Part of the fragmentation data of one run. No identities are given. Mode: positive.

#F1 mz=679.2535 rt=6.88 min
99.0765 8
101.0621 7
105.0352 7
114.0073 8
115.0760 8
117.0478 8
117.0908 9
181.0008 10
185.0327 9
227.1283 14
232.1406 10
233.1869 8
239.0957 8
265.1450 8
298.0544 7
319.1929 7
321.1104 8
336.1842 8
337.1111 56
338.1345 10
355.1668 9
365.0504 7
365.1360 100
366.1385 28
378.2210 7
383.1489 9
416.1105 7
441.2038 7
461.9037 9
507.3341 8
510.2746 8
664.8752 8
675.3218 9
676.2498 8
676.4161 14
677.4664 17

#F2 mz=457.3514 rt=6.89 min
97.0674 7
119.0915 9
123.0409 6
135.1181 6
155.1091 5
167.1096 5
179.1049 5
195.0838 6
203.1789 4
219.0527 6
227.1373 5
227.1921 4
229.1962 6
231.1012 5
233.9014 4
235.0888 7
237.1337 8
245.0491 6
251.1296 4
273.1200 5
282.1769 5
306.0108 4
332.7214 9
337.1595 8
339.8141 4
344.3309 6
383.1557 6
397.0786 5
411.3262 7
414.3798 4
416.8153 4
421.3772 4
424.3285 5
425.3450 4
441.3782 5
457.3487 100

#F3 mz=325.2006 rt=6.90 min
93.0594 82
97.0985 89
102.9676 67
104.9844 56
111.0614 78
138.0617 56
139.0067 71
160.9838 49
163.0741 51
187.1476 29
195.1041 51
195.1795 47
201.0997 91
216.0249 76
235.8764 84
255.2726 84
256.1286 58
259.8977 58
261.8932 62
262.9909 98
266.0749 71
267.1014 89
279.9113 47
280.9023 100
296.1134 49
323.1753 98

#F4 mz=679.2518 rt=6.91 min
122.0361 7
125.0977 10
129.0641 5
149.0949 5
163.0595 5
164.1029 5
165.0572 7
168.1394 7
175.1514 6
183.1470 6
189.0094 6
248.9963 5
249.1148 7
255.2303 5
263.1273 5
265.2706 6
277.2240 6
312.9577 7
337.1072 41
340.2919 5
355.1863 7
365.1360 100
366.1353 15
371.2464 11
397.0294 7
403.9098 6
409.0388 5
427.3036 6
520.0975 7
537.3207 6
541.3459 6
568.3273 5
613.3083 6
614.2715 5
648.4269 5
677.4600 6

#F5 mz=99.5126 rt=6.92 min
78.9987 9
79.9968 5
83.9992 13
88.0042 53
88.0648 4
88.0913 5
89.0037 6
97.0099 100
98.0071 20

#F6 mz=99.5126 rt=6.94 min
79.0002 6
83.9988 6
88.0043 26
92.9493 8
93.9458 7
97.0104 100
98.0050 11

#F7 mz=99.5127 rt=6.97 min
75.9437 13
77.9332 15
78.9992 14
83.0859 14
88.0046 68
97.0103 100
97.1129 17

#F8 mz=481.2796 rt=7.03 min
79.0534 5
89.0578 5
97.0665 4
97.1005 6
111.0379 6
111.0751 8
126.0993 6
127.0753 5
131.0860 6
183.0994 5
184.9763 4
197.0498 7
204.9898 6
208.0185 5
213.0457 4
214.9833 6
216.8446 6
221.1127 5
221.1525 4
234.1564 4
238.9003 6
249.8694 4
263.1127 5
303.0816 4
310.8654 5
317.1849 5
349.3031 6
383.1960 5
423.1043 4
423.1989 4
443.3748 4
451.1700 6
466.3850 5
479.2324 4
479.3366 5
481.2786 100

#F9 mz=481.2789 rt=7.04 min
119.0853 4
128.0634 4
136.0404 5
149.0895 3
158.1150 4
165.1664 4
168.9233 5
174.9877 4
181.0504 4
181.0844 4
182.9391 4
195.0363 4
197.1184 3
205.0522 3
221.1395 6
227.0029 3
228.8410 5
230.9400 4
255.1497 4
293.1205 5
317.0913 4
337.0317 4
345.2536 3
352.7098 5
365.8301 5
376.7837 4
425.0614 3
425.2119 3
434.9580 4
461.3570 3
471.8735 3
478.2915 4
479.2001 3
479.2685 10
479.3147 8
481.2814 100

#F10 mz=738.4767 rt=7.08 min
89.0582 35
95.0474 8
99.0432 9
104.0704 8
107.0483 8
150.9858 9
155.1481 11
175.0958 7
177.1138 19
188.1012 11
189.0879 7
206.0119 9
209.0597 8
215.1532 9
229.0326 9
265.1035 7
319.2262 9
322.2457 7
350.7852 8
365.1388 8
369.2138 9
395.3696 8
406.0241 8
563.1383 10
581.2415 9
582.2654 8
607.4300 8
638.3168 9
686.5641 8
734.6322 8
735.4225 8
735.4653 11
735.5258 31
736.5139 27
736.7664 9
738.4723 100

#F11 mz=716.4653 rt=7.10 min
83.0868 3
89.0610 18
97.0988 5
99.0464 3
133.0863 6
136.1223 3
139.1477 3
144.0746 4
161.0997 4
166.0856 4
177.1153 6
180.1104 5
186.0798 4
187.1397 3
188.1056 5
189.1127 3
232.1250 3
233.1250 3
276.1634 3
322.2392 5
344.2568 3
353.1935 3
378.2093 4
393.2226 3
401.2272 5
418.7541 4
471.2971 3
473.2475 3
515.3618 3
593.3450 4
704.7932 5
709.3416 4
713.4115 4
713.9933 6
714.4683 5
716.4601 100

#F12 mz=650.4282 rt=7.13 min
89.0582 14
95.0502 3
102.0686 5
108.0886 3
114.0581 3
115.0783 4
123.0396 5
133.0878 17
139.0738 3
144.0758 4
166.0878 3
166.1251 4
193.1171 3
199.1236 4
209.1121 3
221.1392 3
232.1303 4
233.1850 3
281.1396 4
285.0457 4
300.2252 3
309.1958 3
322.2423 3
333.1951 5
334.1931 3
337.1069 83
338.1116 12
349.2122 3
377.2097 3
378.2233 4
388.2753 3
395.2864 3
647.3804 4
647.4698 5
648.4686 5
650.4199 100

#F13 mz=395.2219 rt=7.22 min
79.0565 14
82.0311 17
116.9728 15
123.0783 16
148.9657 15
156.9792 13
158.9568 23
161.1310 13
163.0267 22
167.0404 14
170.9941 17
173.0155 35
174.9880 33
175.0089 17
176.9925 16
178.9780 13
183.0131 17
185.0144 14
189.0106 45
190.0073 14
190.9980 20
198.9989 24
199.0301 26
203.0611 14
313.1666 36
314.1701 16
331.1805 42
333.1813 15
337.1251 16
349.1869 82
350.1931 15
351.1812 15
367.1026 22
367.2045 100
368.1998 19
369.1913 27

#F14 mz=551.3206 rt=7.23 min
89.0595 4
96.0108 4
102.0717 6
113.1339 6
115.9644 11
122.0540 5
129.0201 4
131.0667 5
133.0846 5
147.9801 4
153.0878 5
166.0868 4
177.1143 7
178.1207 6
179.1052 4
190.9986 5
197.0689 4
203.0369 4
207.0285 7
225.0413 7
265.0757 5
299.0685 6
371.1037 6
422.1969 4
448.3043 5
449.2582 6
451.2614 4
471.9959 5
476.2986 4
477.2465 4
507.3482 4
528.9927 4
548.3688 12
549.3033 4
549.4153 9
551.3214 100

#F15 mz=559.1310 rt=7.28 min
89.0589 7
118.9428 5
118.9633 5
121.1019 6
128.0411 4
133.0881 4
144.0793 13
146.0995 6
151.1094 5
160.9655 4
166.0853 5
169.9811 4
178.9638 4
179.1074 3
179.9879 4
180.1075 4
188.1029 5
191.0009 7
199.1535 3
210.9934 4
223.0669 4
225.0470 4
226.0430 3
232.1283 6
249.1908 5
256.2997 4
282.2735 4
285.0267 4
286.9066 4
358.0755 7
377.2142 6
380.0147 3
462.4081 3
517.3796 4
557.3426 4
559.1328 100

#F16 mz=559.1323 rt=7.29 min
81.0698 8
83.0515 6
89.0524 8
97.0724 6
102.0702 9
121.0974 7
132.1040 8
133.0856 12
141.0090 6
154.9962 7
161.1159 6
209.0724 8
210.1135 7
218.1919 8
219.0166 8
223.0623 8
225.0542 8
232.1348 9
239.0517 7
251.8343 6
254.1318 7
269.9848 9
283.0484 12
283.2613 6
299.0601 6
300.0583 7
342.9733 7
351.1720 8
373.1049 11
413.6667 7
440.2499 8
457.1099 8
511.1081 6
555.8375 7
557.4075 9
559.1306 100

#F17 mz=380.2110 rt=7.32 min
102.9711 14
107.0878 19
116.9845 23
130.9967 18
140.9867 17
141.0209 16
143.0013 30
146.9919 18
152.9978 31
157.0185 16
160.9799 14
167.0343 18
170.9941 19
174.9936 35
183.0456 18
185.0118 29
189.0069 100
191.0032 30
191.0412 16
195.0368 15
199.0005 32
199.0276 17
200.9947 20
203.0211 33
211.1733 17
213.0406 19
217.0436 18
223.1019 34
241.0777 26
269.1029 13
332.2365 13
337.1709 19
339.1845 41
357.2002 48
359.1835 29
361.2480 13

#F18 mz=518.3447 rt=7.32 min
83.0879 6
89.0591 8
112.8930 5
135.0434 5
153.0174 4
158.9959 4
166.0649 4
168.1187 5
178.9833 5
192.8738 4
193.0196 5
199.1230 5
210.8709 5
214.9339 5
239.0388 4
250.9342 5
251.0888 4
264.9807 5
275.1774 5
278.1593 6
285.1229 5
294.3069 8
297.1436 4
303.2415 6
319.2245 4
340.7794 5
357.1974 6
368.9568 5
375.1927 8
417.0677 8
421.2701 4
436.8754 7
449.2025 5
457.3398 5
515.3554 13
518.3442 100

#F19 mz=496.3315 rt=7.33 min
80.9489 4
81.0692 6
87.0460 5
89.0595 8
97.0639 4
99.0420 4
109.1091 5
110.0728 6
115.9713 5
135.0844 4
139.0712 4
144.0807 5
151.0179 5
166.0913 4
168.1047 4
177.1134 9
188.1019 4
191.1083 4
195.0932 4
211.0948 5
227.1400 4
231.1206 4
232.1248 4
237.1164 4
254.8739 4
266.1177 4
266.9714 4
320.9771 5
330.2044 5
339.2520 4
403.1292 6
433.7831 4
445.3684 4
459.2757 4
469.0920 4
496.3316 100

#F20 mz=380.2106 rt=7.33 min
126.9850 30
128.9859 20
131.0010 31
141.0242 29
142.9812 20
143.0004 57
144.9942 21
152.9987 30
155.0331 22
155.9885 19
157.0171 21
167.0121 26
169.0162 24
170.9981 29
171.0306 22
175.9938 25
179.0391 26
179.1050 25
184.9888 22
185.0098 21
189.0092 25
199.0037 18
199.0294 33
203.0280 34
213.0461 31
227.0601 22
237.1224 18
255.0870 23
259.0933 30
283.1216 21
297.1198 19
337.1684 36
339.1865 62
341.1782 19
357.1958 100
359.1929 27

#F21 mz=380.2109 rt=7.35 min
89.0580 19
116.9835 20
118.9793 26
119.0869 19
131.0038 30
139.0036 21
140.9868 29
143.0026 49
153.0000 25
155.0053 32
157.0174 23
169.0173 56
170.9989 51
173.0120 21
174.9902 43
181.0174 28
185.0077 43
187.0088 47
189.0079 44
194.0608 21
203.0220 27
204.0306 20
205.0136 25
213.0481 28
221.0844 20
228.0616 21
230.9050 22
235.1347 23
241.0774 36
259.0848 35
305.9188 19
337.1668 52
339.1829 68
341.1792 39
357.1951 100
359.1804 41

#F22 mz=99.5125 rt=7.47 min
78.9466 4
79.0003 12
79.9961 5
88.0048 71
89.0019 16
97.0092 100
98.0085 15

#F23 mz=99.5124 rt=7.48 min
76.9352 5
78.9986 9
88.0034 84
88.0874 3
89.0910 8
92.9402 7
97.0105 100
98.0076 17

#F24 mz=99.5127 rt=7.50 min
84.9448 10
84.9928 12
87.9371 10
88.0045 53
97.0090 100
98.0051 25

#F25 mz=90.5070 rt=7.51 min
78.9995 100
88.0037 92
89.0025 32

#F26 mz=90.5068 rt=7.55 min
77.9413 20
78.9981 24
79.0199 16
79.9978 30
83.9940 29
88.0038 100
89.0048 31

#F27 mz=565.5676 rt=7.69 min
83.0484 5
91.0514 5
109.0991 5
111.0421 6
171.1189 6
187.0456 5
195.0182 6
203.0202 6
262.1314 5
267.0210 8
281.2470 5
281.2906 9
282.2815 81
283.2781 17
284.2975 6
299.3066 16
300.3024 7
300.3276 8
309.3267 24
310.3101 100
310.7367 7
311.2913 9
311.3199 19
311.8215 5
312.2961 6
327.3401 10
328.3421 11
340.9898 5
348.3010 7
367.0004 6
392.2578 7
430.7977 5
438.9137 5
481.7640 6
562.3941 12
565.5655 51

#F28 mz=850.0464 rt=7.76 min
80.9505 7
133.0876 8
175.9859 8
184.9879 8
194.9486 7
212.9146 7
227.0002 7
229.1236 9
236.9584 13
245.9363 7
248.9120 9
337.1032 11
356.2481 8
359.1786 7
369.9780 7
371.1616 7
411.9327 7
412.0721 7
431.9382 8
442.9875 7
454.9229 6
505.3503 8
512.6913 7
527.3192 7
582.3727 6
626.3666 10
658.6132 7
683.6671 8
695.9847 9
707.4539 8
789.9905 7
795.0578 8
807.7339 7
807.9950 100
808.9967 13
809.9979 10

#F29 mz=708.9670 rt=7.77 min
89.0583 28
102.0693 4
133.0856 14
140.0751 4
144.0764 5
161.0456 5
166.0931 11
176.1328 5
178.1136 7
195.0981 4
201.1304 5
210.1277 6
212.1323 8
221.1433 9
227.0496 5
243.1622 5
254.1417 7
259.9273 5
285.8214 5
296.9940 6
303.1543 5
354.3202 5
365.1475 31
366.1451 10
367.1381 6
441.3981 5
578.7400 5
606.0894 4
616.5929 5
645.8779 7
685.9236 4
704.3471 5
705.4202 5
706.4692 4
707.1646 10
708.9645 100

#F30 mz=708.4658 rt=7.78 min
89.0638 5
105.0680 3
117.0913 2
119.0895 3
123.0406 3
133.0279 3
133.0854 4
144.0803 3
155.1019 3
170.1083 2
177.1150 4
181.0879 3
188.1041 3
211.1247 4
219.1036 2
228.9989 3
254.1552 5
292.2281 3
295.1084 3
309.1309 2
331.7053 3
333.7422 3
365.1442 6
366.1448 3
388.1873 4
393.2052 3
398.1228 3
421.2339 3
441.3228 3
443.3082 3
445.0897 3
514.3901 3
578.7730 3
668.9464 3
701.4023 4
708.4614 100

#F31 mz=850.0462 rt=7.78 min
113.9502 12
123.0802 9
125.0013 12
173.0281 9
175.9864 9
187.0273 9
193.0126 9
197.0907 13
197.9867 10
205.0366 11
211.0867 9
231.9147 9
245.9323 14
246.9160 14
247.0937 10
248.9207 12
249.8979 10
328.9656 9
363.0896 10
371.1039 16
399.1968 9
427.2419 10
429.7357 10
444.7682 10
505.3484 9
563.9642 9
584.0165 11
588.3223 13
621.4212 10
640.8377 9
675.9838 18
684.6573 11
688.4530 9
752.9904 13
807.9966 100
809.0199 35

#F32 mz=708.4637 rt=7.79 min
97.1017 10
123.0416 5
124.1244 9
155.0997 5
166.0870 4
169.1991 7
177.1101 6
186.1200 4
187.1159 4
197.0053 5
199.1270 5
210.9958 5
244.9259 4
249.8666 4
253.1973 5
272.0872 6
291.0521 4
323.1426 4
331.3112 5
334.1899 5
338.1029 5
341.3125 5
365.1378 26
366.1336 4
394.8176 4
423.0969 5
429.2220 5
435.1901 6
465.2742 4
467.6803 6
525.4113 4
545.7422 4
579.9705 4
617.4476 8
621.4150 5
708.4631 100

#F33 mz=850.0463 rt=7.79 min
97.0664 9
133.0917 14
177.8796 11
193.8602 10
211.0958 10
212.9188 13
229.1968 9
239.0933 11
244.9285 13
245.9367 23
260.0399 13
261.1487 11
283.1213 13
300.2941 11
300.9716 11
306.1530 10
306.9308 10
319.3001 9
371.1015 10
391.9551 11
402.3465 11
455.2310 10
460.9845 9
500.9947 14
505.3432 10
510.4978 12
535.2150 10
543.9786 9
563.9713 11
573.3983 10
684.6433 11
713.3864 10
765.9935 11
808.0045 100
809.0238 13
850.0389 18

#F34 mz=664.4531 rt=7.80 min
85.1052 19
87.0436 25
89.0583 100
91.0627 19
102.0689 28
111.0738 22
125.1348 27
133.0856 89
139.1485 22
146.0990 22
148.9775 23
168.1086 19
175.0891 28
177.1379 22
179.1086 19
186.1283 34
190.1219 31
221.1393 21
244.1655 24
276.1555 23
314.2491 19
346.7188 21
351.7204 31
353.7582 23
371.2838 31
389.2441 19
397.7220 21
409.2931 21
438.2991 20
467.8070 27
531.2883 21
538.9805 25
554.3655 21
605.3978 21
625.3361 20
662.4622 22

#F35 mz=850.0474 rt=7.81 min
97.0623 6
99.0467 7
109.0675 7
170.1061 7
175.9879 9
183.1346 6
191.0759 7
207.9162 6
225.9359 7
245.9339 9
261.1434 7
277.7749 7
288.0170 8
291.8583 9
294.1483 6
297.9365 6
301.1293 7
315.9460 13
320.9240 7
338.8733 6
347.6780 8
348.7140 6
408.1481 6
410.9938 6
543.9587 18
565.4034 7
642.4200 7
666.6382 6
675.9716 13
687.4358 8
733.0737 7
768.9902 6
807.3178 6
807.9973 100
808.9971 7
812.8488 10

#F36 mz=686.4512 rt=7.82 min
81.0322 10
83.0852 5
99.0841 7
105.0305 5
121.0015 6
131.0701 4
133.0883 5
157.1245 7
166.0893 11
186.1288 6
188.1071 5
209.0824 8
215.1490 8
228.1333 5
233.0527 5
276.1529 5
338.9872 5
352.2226 5
365.1396 7
389.2661 12
429.0923 6
447.2361 6
447.2918 10
465.2774 4
507.2630 5
526.4913 5
540.3337 5
563.3881 5
621.4239 10
625.3865 5
638.3845 7
643.5970 10
650.8297 5
655.3806 5
683.4125 5
686.4523 100

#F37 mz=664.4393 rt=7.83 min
77.9421 3
85.1005 3
89.0596 9
99.0799 5
123.0394 3
133.0855 6
136.0623 3
144.0810 3
151.0148 4
155.0933 3
166.0883 4
175.0923 4
177.1110 3
178.1133 3
183.2133 3
186.1278 3
199.1281 9
203.0282 3
210.1112 3
232.1307 6
247.0463 3
254.2931 3
271.1421 3
273.1837 3
336.9606 3
349.2578 4
351.7304 3
368.2734 3
371.7431 3
421.2352 3
447.2972 3
596.1342 3
650.9077 3
658.3599 3
661.3260 3
664.4384 100

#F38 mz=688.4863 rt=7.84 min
113.0575 11
121.0151 36
123.1225 13
124.0903 10
133.0857 20
157.1064 26
158.1042 11
161.1224 12
175.1360 25
177.0037 11
186.1268 31
217.0194 13
221.1431 11
286.0099 11
297.1263 10
336.8618 10
358.8357 10
385.1864 11
389.2548 33
399.1973 10
408.2088 10
420.3516 13
447.2856 38
505.3339 31
514.2836 11
533.9202 10
563.3735 12
575.2725 10
619.4018 17
621.4216 18
631.7506 10
643.5782 10
685.6287 14
685.6901 14
686.4499 100
686.9490 74

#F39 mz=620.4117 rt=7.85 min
80.0555 13
89.0603 5
102.0690 10
113.1344 9
123.9941 5
133.0848 19
144.0761 12
151.1469 5
155.1039 11
164.9658 6
166.0921 9
172.9900 5
177.1155 8
188.1073 11
210.1191 9
210.9184 5
221.1418 6
227.9269 10
234.1424 5
249.8987 6
254.1485 6
267.9346 5
275.0266 5
290.9325 6
349.9677 6
393.9805 9
394.8229 5
413.9797 9
417.7211 6
450.2925 5
452.3037 6
520.8100 5
564.3662 5
601.0116 5
617.4590 6
620.4150 100

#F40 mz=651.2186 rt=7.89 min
82.0348 4
108.0853 7
117.0905 11
135.1190 3
139.0769 3
158.9948 3
166.1309 6
171.0155 4
175.1306 5
177.1151 3
209.0794 3
269.2007 5
275.9793 3
278.1250 3
309.1367 3
328.7163 3
337.0473 3
337.1073 100
338.1019 13
339.0824 4
339.1091 5
340.7379 3
369.2669 3
427.3523 3
447.2203 3
487.6762 3
506.0580 4
523.2841 3
562.3605 3
563.3779 7
583.7168 3
598.4274 3
637.3846 4
648.4367 5
648.4738 3
649.4379 7

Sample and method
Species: Homo sapiens
Acquired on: maXis
This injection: extract: ethanol extraction; recent antibiotic use: <1 week; material: stool
Dataset: CMI - UVA Fecal Metabolomics 10.11.2018
Tags: CMI, GNPS, Fecal, Metabolomics
